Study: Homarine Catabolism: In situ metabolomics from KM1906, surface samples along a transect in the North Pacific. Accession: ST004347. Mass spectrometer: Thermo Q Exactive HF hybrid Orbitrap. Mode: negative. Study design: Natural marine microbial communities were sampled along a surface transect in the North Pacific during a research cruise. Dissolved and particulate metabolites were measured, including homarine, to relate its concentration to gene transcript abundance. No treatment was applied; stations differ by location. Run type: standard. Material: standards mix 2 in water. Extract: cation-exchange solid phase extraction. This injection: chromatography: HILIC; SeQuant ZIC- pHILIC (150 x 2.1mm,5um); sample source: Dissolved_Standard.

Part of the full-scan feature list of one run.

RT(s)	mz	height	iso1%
673	211.786	5.0e4	-
674	74.992	6.3e4	-
675	209.043	1.4e5	-
675	148.004	1.2e5	-
675	319.941	8.5e4	-
675	112.984	7.6e4	-
676	61.001	2.8e5	-
676	253.969	1.3e5	-
676	336.899	8.8e4	-
676	231.087	7.6e4	-
676	201.040	5.4e4	-
677	63.961	9.4e4	-
677	200.944	4.7e4	-
678	108.011	3.0e5	-
678	281.978	1.4e5	-
678	239.014	9.9e4	-
678	446.994	7.6e4	-
678	303.960	6.5e4	-
679	91.029	3.6e5	-
679	165.019	2.4e5	-
679	123.055	1.7e5	-
679	150.066	1.3e5	-
679	344.979	9.7e4	-
679	72.992	9.1e4	-
679	111.019	8.7e4	-
679	124.051	8.0e4	-
679	86.024	7.1e4	-
679	326.053	6.7e4	-
679	96.984	1.2e5	-
679	369.016	1.2e5	-
679	199.170	1.1e5	-
679	322.997	9.8e4	-
679	61.037	6.4e4	-
680	279.007	7.0e4	-
680	71.013	6.2e4	-
682	115.003	6.5e4	-
682	334.896	6.3e4	-
682	156.954	2.3e5	-
682	216.921	9.9e4	-
682	180.958	9.8e4	-
682	395.013	6.3e4	-
682	222.926	5.5e4	-
683	122.966	2.6e5	-
683	146.965	5.5e4	-
683	341.109	5.2e4	-
683	123.953	4.6e4	-
684	156.943	2.4e5	-
684	262.907	9.3e4	-
684	204.913	9.2e4	-
685	257.026	1.7e5	-
685	300.904	1.5e5	-
685	215.083	6.2e4	-
685	150.001	5.4e4	-
685	99.008	4.7e4	-
686	184.937	7.3e4	-
686	298.914	7.2e4	-
686	100.039	5.5e4	-
687	234.932	2.3e5	-
687	294.904	1.1e5	-
687	96.969	6.3e4	-
688	188.939	3.5e5	-
688	61.017	3.1e5	-
688	78.966	7.1e4	-
688	176.929	6.9e4	-
688	328.879	6.3e4	-
688	246.930	5.7e4	-
689	134.972	2.2e5	-
689	96.008	6.0e4	-
690	233.924	9.3e4	-
690	322.886	8.7e4	-
690	74.992	7.1e4	-
690	428.005	5.4e4	-
691	132.056	3.5e5	-
691	91.029	3.5e5	-
691	228.932	3.4e5	-
691	65.013	2.0e5	-
691	123.055	1.2e5	-
691	207.027	8.9e4	-
692	97.065	2.4e5	-
692	222.915	1.8e5	-
692	134.046	9.2e4	-
692	124.023	4.5e4	-
693	185.045	2.8e5	-
693	227.010	9.9e4	-
693	235.121	7.6e4	-
694	141.055	2.2e5	-
694	390.020	1.5e5	-
694	211.067	5.6e4	-
694	140.965	5.5e4	-
695	368.038	3.5e5	-
696	258.921	8.2e4	-
698	150.937	6.7e4	-
698	173.081	6.5e4	-
699	74.993	7.5e4	-
699	227.202	5.6e4	-
699	146.024	5.4e4	-
700	77.968	1.1e5	-
700	724.076	8.9e4	-
700	61.036	7.5e4	-
700	164.020	5.1e4	-
